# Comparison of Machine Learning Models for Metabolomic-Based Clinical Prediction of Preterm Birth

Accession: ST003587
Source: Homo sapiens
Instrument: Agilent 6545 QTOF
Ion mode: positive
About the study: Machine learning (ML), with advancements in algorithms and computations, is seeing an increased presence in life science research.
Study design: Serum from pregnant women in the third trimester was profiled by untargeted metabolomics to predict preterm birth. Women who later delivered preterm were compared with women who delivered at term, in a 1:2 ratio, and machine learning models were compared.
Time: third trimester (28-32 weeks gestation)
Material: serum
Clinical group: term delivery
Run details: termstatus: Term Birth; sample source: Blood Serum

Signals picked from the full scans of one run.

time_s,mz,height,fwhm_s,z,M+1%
67,286.044,7.4e2,7,-,-
67,146.974,4.3e2,4,-,-
67,104.039,9.1e2,8,-,-
67,81.009,8.9e2,7,-,-
67,340.127,5.1e2,9,-,-
67,151.061,3.9e2,4,-,-
68,215.069,1.1e3,4,-,-
68,114.025,8.3e2,8,-,-
68,139.979,6.0e2,8,-,-
68,157.047,3.9e2,4,-,-
68,128.963,2.8e2,4,-,-
68,115.017,2.6e2,2,-,-
68,172.041,3.3e2,3,-,-
68,194.979,2.9e2,2,-,-
68,172.976,6.8e2,5,-,-
69,136.048,5.3e2,4,-,-
69,163.018,3.6e2,5,-,-
69,198.989,5.1e2,4,-,-
69,244.994,5.0e2,5,-,-
70,87.924,5.2e2,7,-,-
70,161.030,4.4e2,16,-,-
70,91.504,3.4e2,3,-,-
70,111.968,3.0e2,6,-,-
70,137.019,7.8e2,7,-,-
70,88.509,3.8e2,4,-,-
70,127.072,3.4e2,2,-,-
71,230.064,3.9e2,3,-,-
71,105.935,2.9e2,3,-,-
71,186.956,6.9e2,4,-,-
71,147.031,6.5e2,6,-,-
71,61.007,4.8e2,4,-,-
71,160.958,4.5e2,5,-,-
71,194.618,3.9e2,2,-,-
71,130.966,3.5e2,3,-,-
71,115.962,2.6e2,4,-,-
72,214.141,1.2e3,2,-,-
72,81.520,5.2e2,5,-,-
72,112.956,3.3e2,4,-,-
72,219.083,9.1e2,6,-,-
72,289.020,3.9e2,10,-,-
72,247.078,1.1e3,6,-,-
72,235.998,6.2e2,6,-,-
72,313.080,5.3e2,9,-,-
72,176.550,3.7e2,4,-,-
73,140.041,1.1e3,4,-,-
73,299.029,1.0e3,4,-,-
73,152.032,7.6e2,3,-,-
73,172.040,7.2e2,4,-,-
73,110.975,6.9e2,6,-,-
73,124.076,6.7e2,4,-,-
73,172.133,6.4e2,4,-,-
73,323.169,5.6e2,2,-,-
73,315.001,5.6e2,3,-,-
73,333.045,5.5e2,6,-,-
73,139.050,4.5e2,4,-,-
73,268.960,4.4e2,3,-,-
73,147.076,2.9e2,4,-,-
73,153.040,1.1e3,3,-,-
73,124.508,9.9e2,5,-,-
73,240.084,9.4e2,6,-,-
73,98.059,9.2e2,3,-,-
73,302.120,9.1e2,3,-,-
73,328.222,9.0e2,4,-,-
73,184.095,8.6e2,3,-,-
73,94.017,8.0e2,4,-,-
73,240.999,7.6e2,5,-,-
73,287.650,7.3e2,3,2,40
73,154.084,7.2e2,4,-,-
73,260.112,6.0e2,4,-,-
73,166.107,5.7e2,4,-,-
73,84.044,5.5e2,4,-,-
73,210.111,5.2e2,5,-,-
73,149.011,5.1e2,4,-,-
73,200.090,5.0e2,5,-,-
73,260.043,4.9e2,3,-,-
73,204.159,4.8e2,3,-,-
73,326.243,4.8e2,3,-,-
73,205.029,4.7e2,2,-,-
73,205.068,4.7e2,4,-,-
73,114.531,4.6e2,5,-,-
73,234.169,4.5e2,2,-,-
73,318.118,4.2e2,1,-,-
73,229.975,3.9e2,2,-,-
73,224.090,3.8e2,3,-,-
73,411.181,3.5e2,5,-,-
73,228.123,3.2e2,2,-,-
73,327.189,2.9e2,2,-,-
73,146.117,2.8e2,2,-,-
73,180.101,1.2e3,3,-,-
73,176.091,1.2e3,2,-,-
73,104.053,1.1e3,3,-,-
73,200.164,1.1e3,3,-,-
73,153.065,1.0e3,4,-,-
73,246.206,9.9e2,3,-,-
73,149.080,8.3e2,4,-,-
73,138.052,8.1e2,12,-,-
73,159.063,8.1e2,4,-,-
73,233.982,8.0e2,3,-,-
73,125.071,7.9e2,3,-,-
73,312.110,7.3e2,3,-,-
